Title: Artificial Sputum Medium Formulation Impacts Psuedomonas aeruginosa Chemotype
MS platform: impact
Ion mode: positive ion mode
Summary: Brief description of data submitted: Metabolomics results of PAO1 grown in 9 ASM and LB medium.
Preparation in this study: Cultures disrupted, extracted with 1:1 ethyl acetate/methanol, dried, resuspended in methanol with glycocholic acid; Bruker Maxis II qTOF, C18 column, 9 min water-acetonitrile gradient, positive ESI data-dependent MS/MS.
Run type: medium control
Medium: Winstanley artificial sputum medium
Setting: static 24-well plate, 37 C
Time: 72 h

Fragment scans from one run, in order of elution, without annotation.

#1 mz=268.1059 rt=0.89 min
98.069 (53), 99.046 (66), 106.966 (46), 115.961 (55), 119.037 (45), 122.060 (48), 135.030 (90), 136.061 (999), 137.069 (48), 148.935 (44), 150.912 (44), 151.038 (50), 152.057 (476), 167.915 (143)

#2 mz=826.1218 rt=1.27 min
188.070 (177), 189.074 (54), 205.097 (254), 622.030 (999), 623.033 (173), 624.041 (47), 644.009 (35)

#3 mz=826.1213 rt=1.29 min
118.066 (36), 188.070 (299), 189.075 (41), 205.096 (233), 206.100 (49), 622.029 (999), 623.033 (120), 624.030 (69)

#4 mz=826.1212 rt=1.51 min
188.070 (281), 189.075 (63), 205.097 (243), 206.101 (37), 622.030 (999), 623.036 (139)

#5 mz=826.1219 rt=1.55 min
188.071 (299), 205.097 (339), 206.100 (54), 622.029 (999), 623.032 (160)

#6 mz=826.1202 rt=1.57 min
188.070 (172), 189.075 (36), 205.097 (266), 206.103 (49), 622.028 (999), 623.031 (121)

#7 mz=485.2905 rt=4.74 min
107.085 (42), 131.087 (39), 133.101 (42), 147.118 (51), 149.097 (64), 158.084 (63), 159.117 (152), 161.131 (64), 197.132 (66), 199.149 (128), 201.161 (39), 209.131 (162), 210.135 (62), 211.147 (125), 213.166 (101), 214.167 (44), 224.133 (47), 225.164 (72), 227.141 (99), 227.181 (117), 239.183 (65), 241.162 (70), 295.205 (42), 317.204 (39), 318.208 (56), 319.242 (219), 320.245 (68), 337.253 (514), 338.258 (116), 412.286 (999), 413.282 (373), 414.292 (55), 424.252 (51), 430.295 (137), 431.298 (47), 470.289 (167)

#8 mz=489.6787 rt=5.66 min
268.097 (189), 280.062 (41), 298.075 (50), 305.080 (105), 314.086 (106), 316.084 (36), 319.098 (244), 320.100 (50), 324.057 (35), 328.104 (244), 333.112 (999), 334.116 (144), 342.117 (551), 343.123 (81), 370.095 (45), 412.107 (41), 489.679 (135)

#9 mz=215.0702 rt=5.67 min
110.976 (408), 111.980 (263), 114.947 (256), 121.031 (500), 132.957 (703), 135.003 (263), 137.043 (381), 142.955 (263), 152.022 (539), 155.083 (348), 159.932 (256), 184.111 (999), 196.115 (250), 212.108 (421)

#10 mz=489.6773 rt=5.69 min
268.096 (324), 280.065 (54), 305.081 (198), 314.086 (135), 319.097 (231), 320.105 (51), 328.102 (309), 333.112 (999), 334.116 (85), 335.113 (37), 342.118 (680), 343.119 (65), 370.095 (54), 388.108 (39), 489.677 (122)

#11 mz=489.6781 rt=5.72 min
184.076 (32), 268.096 (278), 269.101 (67), 280.067 (36), 298.076 (47), 305.081 (147), 314.086 (147), 319.096 (241), 324.052 (40), 328.102 (217), 329.105 (41), 333.111 (999), 334.117 (81), 336.123 (38), 342.117 (522), 343.120 (37), 370.098 (51), 388.109 (31), 489.680 (134)

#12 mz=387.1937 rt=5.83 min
83.048 (171), 98.983 (120), 109.067 (40), 111.077 (45), 113.061 (57), 116.106 (36), 129.068 (35), 136.046 (55), 147.006 (49), 147.117 (73), 149.029 (47), 165.991 (45), 175.015 (931), 176.021 (72), 178.105 (36), 184.073 (88), 201.112 (44), 205.011 (39), 211.142 (46), 222.969 (55), 225.060 (35), 227.047 (185), 230.098 (35), 231.080 (63), 232.084 (44), 234.123 (35), 236.102 (35), 237.133 (37), 240.086 (40), 256.146 (35), 275.068 (142), 277.163 (40), 292.258 (35), 331.132 (999), 332.132 (165), 345.190 (41)

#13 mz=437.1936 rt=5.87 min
97.966 (20), 109.098 (22), 116.068 (22), 136.918 (20), 137.962 (25), 138.081 (21), 157.084 (22), 183.074 (27), 184.075 (120), 195.983 (20), 197.087 (21), 230.057 (20), 232.170 (24), 251.069 (24), 267.092 (26), 289.010 (33), 292.959 (19), 303.122 (35), 304.124 (20), 309.175 (22), 314.284 (21), 326.116 (23), 403.280 (25), 437.193 (999)

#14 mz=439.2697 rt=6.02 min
81.065 (57), 104.107 (69), 109.100 (56), 110.072 (121), 128.040 (86), 133.056 (78), 147.042 (51), 149.131 (93), 155.105 (63), 156.079 (91), 175.144 (53), 182.087 (49), 184.023 (59), 184.073 (999), 185.079 (78), 201.934 (62), 205.129 (49), 227.184 (59), 278.202 (59), 283.177 (51), 295.197 (52), 299.108 (51), 299.151 (52), 300.184 (93), 333.129 (53), 334.225 (62), 336.191 (62), 353.822 (68), 358.204 (54), 369.276 (132), 393.346 (49), 394.236 (73), 400.217 (54), 421.231 (54), 428.241 (65), 437.199 (59)

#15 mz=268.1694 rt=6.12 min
96.042 (27), 108.093 (29), 111.043 (24), 136.064 (93), 145.050 (67), 156.068 (50), 158.058 (57), 158.084 (29), 158.886 (24), 159.069 (807), 160.078 (97), 161.073 (30), 163.015 (32), 166.064 (26), 166.931 (33), 172.074 (189), 181.094 (35), 183.067 (374), 183.091 (27), 184.076 (267), 185.081 (57), 191.064 (32), 196.074 (223), 197.080 (62), 198.092 (95), 199.099 (93), 208.072 (30), 210.090 (465), 211.098 (294), 212.105 (35), 226.120 (26), 233.074 (35), 250.159 (42), 268.170 (999)

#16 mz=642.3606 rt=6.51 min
122.059 (67), 134.061 (84), 140.071 (41), 152.071 (221), 170.081 (46), 184.074 (41), 188.091 (298), 189.096 (31), 206.102 (89), 220.037 (189), 294.075 (59), 313.276 (48), 339.289 (999), 340.294 (191), 341.298 (32), 540.309 (86), 541.310 (36), 558.322 (343), 559.322 (96), 560.336 (33), 570.325 (37), 588.331 (51), 606.342 (76)

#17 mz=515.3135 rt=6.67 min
86.096 (47), 104.106 (426), 146.981 (184), 313.273 (172), 459.248 (999), 460.250 (113), 478.330 (32)

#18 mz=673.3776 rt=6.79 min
95.087 (10), 146.992 (15), 169.048 (19), 184.074 (110), 205.106 (9), 211.131 (92), 315.106 (205), 316.110 (26), 318.249 (10), 333.119 (37), 357.190 (18), 358.190 (14), 367.274 (11), 368.282 (12), 381.261 (277), 382.267 (64), 383.266 (10), 399.261 (9), 485.245 (11), 503.245 (100), 503.480 (12), 504.249 (43), 527.320 (95), 528.327 (46), 529.312 (11), 673.377 (999)

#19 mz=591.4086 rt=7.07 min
95.087 (45), 104.073 (36), 116.070 (41), 132.105 (42), 157.076 (34), 160.043 (31), 165.053 (37), 172.047 (28), 181.024 (28), 184.074 (844), 185.076 (30), 226.158 (29), 251.001 (29), 258.894 (36), 276.040 (34), 283.020 (30), 298.030 (31), 323.103 (29), 324.669 (52), 333.164 (29), 352.270 (30), 365.129 (30), 383.238 (31), 394.664 (37), 432.213 (29), 444.238 (30), 445.149 (29), 447.250 (32), 451.344 (32), 459.259 (32), 471.262 (37), 511.161 (31), 546.391 (29), 547.293 (32), 550.350 (37), 591.406 (999)

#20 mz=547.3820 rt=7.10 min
86.099 (24), 101.072 (32), 104.109 (48), 105.110 (20), 114.091 (19), 125.002 (38), 147.111 (18), 151.036 (18), 152.057 (29), 160.059 (23), 161.099 (18), 161.129 (21), 166.066 (21), 184.073 (522), 211.099 (22), 212.108 (19), 220.039 (25), 239.126 (22), 243.063 (24), 288.160 (28), 313.277 (19), 331.129 (36), 338.037 (24), 397.753 (37), 399.316 (21), 407.175 (20), 429.269 (24), 486.274 (19), 487.254 (19), 502.308 (26), 529.890 (22), 547.382 (999)

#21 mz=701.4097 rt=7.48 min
87.043 (17), 136.060 (14), 153.094 (15), 156.018 (13), 184.074 (183), 187.057 (14), 203.160 (17), 211.133 (53), 212.132 (15), 239.157 (14), 268.264 (14), 297.158 (13), 315.105 (165), 316.106 (15), 333.117 (35), 341.043 (17), 341.313 (16), 385.210 (19), 400.141 (13), 409.292 (289), 410.296 (85), 503.250 (113), 504.251 (21), 531.268 (13), 535.236 (14), 541.372 (15), 547.363 (14), 552.281 (13), 555.350 (105), 556.352 (41), 557.201 (14), 557.355 (19), 561.378 (15), 605.036 (16), 639.582 (14), 701.408 (999)

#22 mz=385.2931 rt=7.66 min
91.052 (71), 105.066 (68), 127.104 (70), 136.929 (115), 151.074 (58), 184.076 (227), 198.122 (62), 253.068 (58), 297.248 (54), 324.329 (105), 338.178 (76), 338.346 (206), 339.350 (64), 382.231 (52), 385.292 (999)

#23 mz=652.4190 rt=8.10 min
123.113 (31), 125.000 (74), 125.134 (46), 184.073 (999), 185.077 (62), 227.128 (125), 288.935 (33), 310.112 (32), 367.690 (107), 371.334 (31), 511.400 (290), 512.403 (173), 650.441 (70)

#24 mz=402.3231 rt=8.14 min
104.992 (41), 111.044 (44), 129.019 (49), 136.062 (845), 137.067 (99), 145.099 (40), 157.101 (39), 177.091 (40), 198.195 (41), 283.265 (73), 303.161 (38), 311.319 (38), 323.201 (44), 358.296 (43), 380.174 (37), 402.324 (999)

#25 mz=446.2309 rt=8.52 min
74.057 (18), 96.045 (15), 104.994 (17), 126.952 (19), 135.054 (25), 159.097 (22), 164.932 (15), 166.084 (18), 167.017 (18), 168.077 (20), 175.063 (18), 184.073 (101), 191.146 (27), 202.080 (15), 209.016 (21), 220.219 (17), 231.150 (17), 259.120 (17), 279.082 (16), 290.136 (20), 294.081 (16), 297.167 (18), 306.080 (15), 307.085 (67), 308.098 (27), 309.083 (24), 334.105 (83), 335.113 (307), 336.116 (50), 363.186 (18), 367.112 (16), 368.775 (17), 393.339 (17), 418.207 (25), 444.315 (19), 446.231 (999)

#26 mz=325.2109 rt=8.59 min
98.984 (162), 110.072 (97), 135.116 (123), 139.027 (130), 180.064 (108), 185.112 (85), 186.221 (157), 199.950 (103), 223.979 (189), 229.122 (85), 235.085 (99), 238.252 (115), 249.149 (85), 325.213 (999)

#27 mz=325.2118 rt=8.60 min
83.092 (609), 108.091 (312), 109.100 (411), 121.015 (425), 175.019 (354), 184.209 (283), 186.221 (921), 201.165 (269), 209.116 (319), 210.080 (794), 223.976 (744), 245.966 (340), 265.002 (269), 310.314 (312), 325.213 (999)

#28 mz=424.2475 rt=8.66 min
98.098 (52), 140.069 (31), 153.052 (53), 182.095 (35), 184.072 (75), 211.099 (739), 212.100 (130), 218.126 (33), 232.062 (33), 239.092 (96), 244.167 (30), 267.089 (153), 312.122 (48), 315.119 (38), 337.320 (31), 377.218 (38), 378.207 (999), 379.211 (188), 380.217 (33)

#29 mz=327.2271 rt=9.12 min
72.088 (118), 98.981 (127), 123.081 (133), 126.980 (168), 157.158 (121), 159.120 (115), 186.224 (533), 210.053 (121), 210.078 (259), 225.006 (206), 239.091 (124), 284.295 (121), 285.164 (138), 289.158 (118), 327.228 (999)

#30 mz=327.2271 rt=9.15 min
85.062 (173), 98.984 (876), 121.013 (160), 153.053 (173), 163.153 (164), 181.085 (206), 183.066 (354), 184.205 (181), 184.884 (378), 185.204 (177), 186.223 (999), 193.041 (197), 210.080 (197), 227.087 (226), 231.176 (206), 245.958 (226), 246.082 (193), 255.086 (173), 284.296 (506), 295.174 (185), 327.225 (814)

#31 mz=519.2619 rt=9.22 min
80.947 (23), 95.048 (33), 97.065 (58), 98.984 (24), 107.087 (23), 128.952 (22), 133.087 (22), 157.087 (21), 162.958 (39), 171.099 (29), 171.118 (40), 181.045 (21), 184.070 (23), 227.129 (74), 228.132 (42), 246.141 (21), 257.152 (21), 260.161 (32), 299.199 (29), 301.215 (21), 307.265 (21), 313.283 (46), 336.115 (36), 364.172 (23), 387.360 (21), 429.447 (23), 483.367 (30), 517.346 (74), 517.423 (32), 519.261 (999)

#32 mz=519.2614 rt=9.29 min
98.061 (20), 99.044 (23), 135.003 (20), 156.106 (26), 157.087 (28), 158.060 (20), 159.073 (19), 171.088 (28), 184.069 (33), 184.889 (21), 210.081 (34), 219.041 (22), 238.950 (19), 246.077 (19), 260.160 (20), 261.156 (19), 277.141 (25), 313.168 (46), 363.167 (27), 365.180 (20), 381.296 (29), 407.229 (24), 450.267 (19), 459.251 (24), 463.307 (30), 479.305 (29), 483.368 (21), 517.376 (47), 517.429 (22), 519.263 (999)

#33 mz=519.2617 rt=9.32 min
95.052 (21), 117.056 (19), 146.981 (20), 153.129 (15), 154.139 (30), 157.087 (15), 159.067 (45), 160.069 (26), 165.093 (22), 179.070 (20), 183.176 (17), 196.115 (17), 209.150 (18), 210.078 (26), 213.148 (16), 265.259 (30), 275.083 (16), 308.112 (15), 363.172 (16), 381.298 (32), 382.301 (16), 402.233 (16), 403.280 (22), 410.227 (16), 412.356 (16), 479.269 (38), 517.294 (16), 517.381 (26), 517.432 (19), 519.260 (999)

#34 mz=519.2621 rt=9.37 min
104.992 (18), 107.052 (18), 129.048 (21), 136.073 (18), 137.131 (16), 168.140 (16), 184.072 (21), 197.195 (21), 210.079 (28), 231.210 (17), 232.062 (16), 291.179 (18), 309.133 (16), 319.192 (20), 364.174 (48), 381.302 (17), 382.307 (18), 389.184 (19), 443.341 (23), 459.346 (18), 479.268 (95), 480.270 (18), 517.381 (24), 517.436 (24), 519.262 (999)

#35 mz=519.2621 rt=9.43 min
97.064 (19), 105.110 (13), 123.039 (15), 125.096 (18), 145.103 (18), 187.100 (22), 207.060 (15), 210.196 (15), 255.121 (14), 256.128 (15), 260.159 (20), 274.167 (15), 303.145 (14), 311.262 (14), 357.200 (14), 364.175 (20), 437.224 (14), 459.244 (19), 517.340 (13), 517.372 (32), 517.419 (14), 519.260 (999)

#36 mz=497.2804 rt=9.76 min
101.060 (70), 103.079 (61), 105.071 (58), 119.083 (64), 124.089 (51), 157.087 (58), 184.075 (122), 218.126 (53), 232.055 (54), 235.130 (62), 237.133 (54), 241.102 (70), 265.112 (66), 283.173 (64), 293.173 (54), 349.235 (54), 358.293 (53), 368.297 (62), 370.133 (55), 385.151 (60), 439.232 (57), 441.221 (202), 442.217 (180), 444.238 (95), 481.143 (70), 495.585 (58), 497.281 (999)

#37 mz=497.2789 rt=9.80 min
163.077 (41), 167.110 (47), 181.084 (83), 209.082 (39), 212.829 (39), 213.160 (45), 237.104 (40), 251.090 (71), 256.113 (36), 257.116 (44), 266.102 (41), 283.163 (35), 289.147 (39), 313.182 (39), 375.401 (41), 385.222 (38), 439.509 (44), 441.194 (44), 441.220 (134), 443.347 (35), 495.260 (48), 497.281 (999)

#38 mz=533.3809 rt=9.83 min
151.098 (15), 170.091 (18), 175.115 (15), 177.127 (16), 195.098 (72), 220.084 (18), 227.079 (15), 229.148 (17), 251.050 (29), 273.183 (18), 278.223 (22), 280.267 (16), 299.307 (15), 307.112 (109), 321.123 (25), 339.290 (33), 361.194 (34), 363.174 (190), 364.177 (90), 375.200 (15), 377.183 (21), 378.189 (39), 417.259 (16), 419.192 (22), 419.234 (90), 420.205 (20), 420.238 (49), 433.251 (25), 434.257 (17), 475.258 (24), 475.295 (30), 495.304 (102), 531.310 (24), 531.368 (20), 531.488 (36), 533.382 (999)

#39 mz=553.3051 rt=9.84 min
181.126 (19), 191.110 (26), 236.130 (51), 251.046 (21), 252.247 (24), 264.271 (54), 279.158 (34), 299.315 (21), 299.350 (20), 307.114 (110), 310.144 (23), 363.173 (150), 364.183 (41), 381.255 (41), 382.264 (20), 391.282 (109), 392.285 (28), 419.236 (32), 420.240 (25), 474.354 (20), 475.292 (40), 550.629 (106), 551.395 (192), 551.633 (621), 553.306 (999)

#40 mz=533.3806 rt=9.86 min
99.080 (55), 101.069 (61), 109.103 (59), 149.123 (54), 174.037 (64), 195.102 (50), 203.083 (77), 235.147 (60), 249.186 (61), 251.047 (119), 251.081 (51), 251.122 (114), 276.977 (50), 287.257 (50), 291.126 (59), 305.132 (92), 307.109 (250), 361.195 (254), 363.134 (72), 363.170 (774), 364.175 (254), 377.188 (81), 417.255 (99), 419.233 (183), 447.210 (59), 473.312 (58), 473.342 (54), 474.360 (72), 475.300 (143), 476.307 (74), 495.301 (999), 496.300 (129), 497.277 (115), 531.382 (150), 531.447 (56), 533.380 (743)
